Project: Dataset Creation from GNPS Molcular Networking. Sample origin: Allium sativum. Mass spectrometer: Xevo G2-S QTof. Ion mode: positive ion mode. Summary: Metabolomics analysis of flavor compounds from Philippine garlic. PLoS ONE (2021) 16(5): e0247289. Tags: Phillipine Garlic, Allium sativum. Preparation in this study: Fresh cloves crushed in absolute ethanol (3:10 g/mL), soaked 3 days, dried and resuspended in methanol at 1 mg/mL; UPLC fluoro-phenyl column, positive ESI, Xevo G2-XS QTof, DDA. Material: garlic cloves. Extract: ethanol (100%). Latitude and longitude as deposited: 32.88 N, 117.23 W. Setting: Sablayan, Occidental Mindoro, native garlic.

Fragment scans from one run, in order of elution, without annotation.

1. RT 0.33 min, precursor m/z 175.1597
158.093/0.173  157.107/0.027  130.096/0.263  117.072/0.020  116.070/0.480  112.087/0.064  72.079/0.026  71.066/0.035  70.063/1.000  60.053/0.037

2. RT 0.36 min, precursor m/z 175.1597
158.093/0.225  157.107/0.031  130.096/0.305  117.072/0.025  116.070/0.563  112.087/0.076  72.079/0.027  71.066/0.034  70.063/1.000  60.053/0.043

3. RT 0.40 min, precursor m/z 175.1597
159.090/0.021  158.959/0.055  158.093/0.225  157.110/0.040  131.099/0.027  130.096/0.325  117.935/0.128  117.074/0.038  116.070/0.601  114.103/0.021  112.955/0.030  112.089/0.089  96.959/0.248  89.938/0.025  72.079/0.045  71.066/0.053  70.063/1.000  60.053/0.071

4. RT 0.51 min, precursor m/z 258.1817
244.118/0.046  198.109/0.046  184.074/0.059  132.101/0.144  130.047/0.025  125.000/0.067  105.108/0.047  104.106/1.000  86.094/0.179  84.042/0.032

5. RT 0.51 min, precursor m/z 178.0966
161.026/0.046  139.962/0.061  137.013/0.198  136.076/0.020  132.049/0.024  120.010/0.098  114.053/0.025  98.959/0.119  95.973/0.232  92.014/0.022  91.020/0.126  89.998/0.025  89.042/0.044  88.037/1.000  75.029/0.085  74.021/0.092  73.009/0.083  70.027/0.047

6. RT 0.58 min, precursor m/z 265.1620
248.059/0.039  202.056/0.046  136.042/0.228  130.049/0.099  121.011/0.033  120.019/0.038  119.017/1.000  84.044/0.113  73.026/0.020

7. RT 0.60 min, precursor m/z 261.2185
248.059/0.075  245.123/0.022  244.121/0.107  223.910/0.095  222.969/0.025  219.897/0.057  202.050/0.049  201.890/0.033  198.112/0.122  192.949/0.066  181.938/0.036  169.935/0.022  151.925/0.177  136.042/0.263  133.109/0.036  132.103/0.450  130.052/0.200  119.015/1.000  90.039/0.025  86.094/0.416  84.044/0.212  73.026/0.027

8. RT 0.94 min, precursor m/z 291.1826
274.076/0.025  228.071/0.026  162.058/0.186  147.028/0.026  146.035/0.047  145.031/1.000  130.049/0.052  84.044/0.065  73.009/0.092

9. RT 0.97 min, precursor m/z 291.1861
274.073/0.026  228.068/0.030  162.058/0.189  147.028/0.026  146.035/0.048  145.031/1.000  130.049/0.054  84.044/0.065  73.009/0.087

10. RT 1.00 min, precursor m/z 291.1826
274.076/0.026  228.071/0.026  162.058/0.193  147.028/0.024  146.035/0.044  145.031/1.000  130.049/0.053  84.044/0.066  73.009/0.084

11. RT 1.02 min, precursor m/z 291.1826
274.076/0.029  228.068/0.028  162.058/0.194  147.028/0.026  146.035/0.047  145.031/1.000  130.049/0.053  84.044/0.064  73.009/0.085

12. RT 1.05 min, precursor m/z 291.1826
274.073/0.028  228.071/0.028  162.058/0.208  147.028/0.026  146.035/0.049  145.031/1.000  130.049/0.054  84.044/0.060  73.009/0.079

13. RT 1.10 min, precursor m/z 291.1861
274.076/0.037  228.071/0.035  162.061/0.275  147.028/0.030  146.035/0.054  145.033/1.000  130.052/0.072  84.044/0.083  73.009/0.085

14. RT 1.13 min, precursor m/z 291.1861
274.076/0.035  228.068/0.029  170.082/0.021  163.062/0.022  162.058/0.377  147.028/0.029  146.035/0.056  145.033/1.000  130.049/0.078  116.052/0.033  84.044/0.109  73.009/0.053

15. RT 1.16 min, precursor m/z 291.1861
274.076/0.036  228.071/0.027  170.082/0.032  163.062/0.030  162.058/0.481  147.031/0.029  146.035/0.051  145.033/1.000  130.049/0.085  116.052/0.040  99.027/0.020  84.044/0.114  73.009/0.027

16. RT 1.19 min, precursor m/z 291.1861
274.076/0.039  228.071/0.030  170.082/0.037  166.088/0.021  163.062/0.030  162.058/0.543  147.028/0.027  146.035/0.052  145.033/1.000  130.049/0.086  120.082/0.022  116.052/0.043  99.027/0.022  84.044/0.122

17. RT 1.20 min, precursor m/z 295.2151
278.104/0.097  232.102/0.074  186.092/0.064  167.091/0.075  166.088/1.000  149.062/0.031  131.050/0.027  130.049/0.055  121.083/0.062  120.082/0.900  84.044/0.088

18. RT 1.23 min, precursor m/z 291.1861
274.076/0.042  228.071/0.030  170.082/0.038  166.088/0.034  163.062/0.031  162.058/0.563  147.028/0.028  146.035/0.053  145.033/1.000  130.049/0.089  120.082/0.034  116.052/0.043  99.027/0.021  84.044/0.121

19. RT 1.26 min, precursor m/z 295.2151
278.104/0.100  232.099/0.081  186.094/0.064  167.091/0.078  166.088/1.000  149.059/0.032  131.052/0.031  130.052/0.052  121.083/0.065  120.082/0.889  84.042/0.071

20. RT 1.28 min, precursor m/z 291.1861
274.076/0.039  228.071/0.031  170.082/0.038  166.088/0.063  163.062/0.030  162.061/0.544  147.028/0.030  146.035/0.049  145.033/1.000  130.052/0.088  120.082/0.054  116.054/0.041  99.027/0.020  84.044/0.112

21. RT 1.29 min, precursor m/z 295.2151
278.104/0.097  232.099/0.080  186.092/0.057  167.089/0.081  166.088/1.000  149.062/0.027  131.052/0.032  130.049/0.056  121.083/0.061  120.082/0.875  84.044/0.078

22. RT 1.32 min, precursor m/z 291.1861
274.076/0.043  228.071/0.033  170.082/0.042  166.088/0.087  164.054/0.020  163.060/0.032  162.058/0.596  147.028/0.033  146.035/0.055  145.033/1.000  130.049/0.089  120.082/0.076  116.052/0.044  99.025/0.024  84.044/0.122  73.009/0.023

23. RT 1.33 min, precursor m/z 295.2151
278.104/0.096  232.096/0.082  186.092/0.068  167.089/0.081  166.088/1.000  149.062/0.034  131.052/0.031  130.052/0.062  121.086/0.068  120.082/0.998  84.044/0.091

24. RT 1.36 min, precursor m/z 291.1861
274.076/0.045  228.071/0.029  170.082/0.041  166.088/0.132  164.056/0.024  163.062/0.039  162.058/0.563  147.028/0.035  146.035/0.067  145.033/1.000  130.049/0.107  120.082/0.104  116.052/0.047  99.025/0.022  84.044/0.122  73.007/0.024

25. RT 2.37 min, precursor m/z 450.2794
411.102/0.024  410.103/0.039  409.093/0.223  392.086/0.035  362.116/0.049  361.120/0.144  360.122/1.000  347.109/0.032  342.111/0.020  321.089/0.110  304.067/0.036  280.052/0.059  274.090/0.032  273.091/0.235  263.024/0.034  232.086/0.035  231.078/0.389  215.061/0.023  214.052/0.257  116.052/0.122  74.002/0.034

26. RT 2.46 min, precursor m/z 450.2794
411.094/0.021  410.103/0.033  409.093/0.205  392.090/0.027  362.120/0.049  361.120/0.129  360.122/1.000  347.112/0.025  342.107/0.024  321.089/0.082  280.055/0.076  274.093/0.030  273.088/0.235  233.066/0.024  232.080/0.049  231.081/0.578  214.052/0.112  173.091/0.021  144.050/0.022  116.052/0.196  99.022/0.024

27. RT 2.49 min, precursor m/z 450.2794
411.089/0.028  410.103/0.032  409.093/0.219  392.094/0.033  362.116/0.046  361.120/0.181  360.118/1.000  347.120/0.032  343.103/0.022  342.104/0.029  321.086/0.120  280.048/0.070  274.090/0.026  273.085/0.223  263.047/0.027  232.080/0.063  231.078/0.509  214.055/0.102  173.094/0.022  144.047/0.030  116.052/0.169  99.027/0.020

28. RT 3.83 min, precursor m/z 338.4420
322.315/0.204  321.313/1.000  304.303/0.130  303.304/0.586  301.068/0.063  282.281/0.060  254.247/0.078  240.231/0.069  226.218/0.073  212.200/0.078  198.184/0.071  191.177/0.061  184.168/0.067  177.163/0.086  170.152/0.066  163.146/0.120  156.139/0.072  153.125/0.062  149.132/0.194  142.121/0.102  139.109/0.078  137.130/0.079  135.116/0.228  128.104/0.136  125.096/0.099  123.116/0.115  121.099/0.161  114.090/0.155  111.116/0.225  109.099/0.174  100.076/0.085  97.100/0.343  95.085/0.224  83.084/0.248  81.068/0.166  69.068/0.099

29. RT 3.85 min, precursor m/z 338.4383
322.319/0.205  321.317/1.000  304.310/0.146  303.304/0.604  301.071/0.202  268.269/0.070  254.251/0.080  247.247/0.069  240.237/0.072  226.218/0.089  212.203/0.069  198.187/0.100  191.177/0.071  184.171/0.078  170.152/0.078  163.151/0.150  156.134/0.098  153.125/0.068  149.134/0.172  142.119/0.091  139.109/0.087  137.132/0.090  135.116/0.198  128.104/0.118  125.132/0.093  123.116/0.135  121.099/0.131  114.090/0.168  111.114/0.233  109.101/0.157  100.074/0.098  97.098/0.368  95.085/0.213  83.082/0.260  81.068/0.207  69.068/0.074

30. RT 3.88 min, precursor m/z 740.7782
601.503/0.042  600.505/0.310  599.498/1.000

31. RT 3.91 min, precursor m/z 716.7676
577.505/0.036  576.503/0.287  575.501/1.000

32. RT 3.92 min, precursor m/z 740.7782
738.479/0.044  602.517/0.150  601.508/0.715  600.500/0.337  599.498/1.000

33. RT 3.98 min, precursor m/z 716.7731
578.518/0.030  577.515/0.189  576.503/0.285  575.501/1.000

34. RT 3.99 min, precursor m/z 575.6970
322.219/0.571  265.245/1.000  263.230/0.880  239.236/0.975  163.154/0.557  123.118/0.419  95.085/0.530  83.086/0.432  81.070/0.503

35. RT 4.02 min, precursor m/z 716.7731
578.513/0.144  577.515/0.776  576.503/0.321  575.501/1.000

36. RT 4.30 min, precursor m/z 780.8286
185.080/0.044  184.071/1.000

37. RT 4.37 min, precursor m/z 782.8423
184.074/1.000

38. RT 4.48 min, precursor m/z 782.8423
184.074/1.000

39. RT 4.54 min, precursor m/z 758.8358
184.074/1.000

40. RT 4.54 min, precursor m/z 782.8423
780.543/0.234  722.468/0.063  721.473/0.025  598.482/0.026  185.077/0.022  184.074/1.000
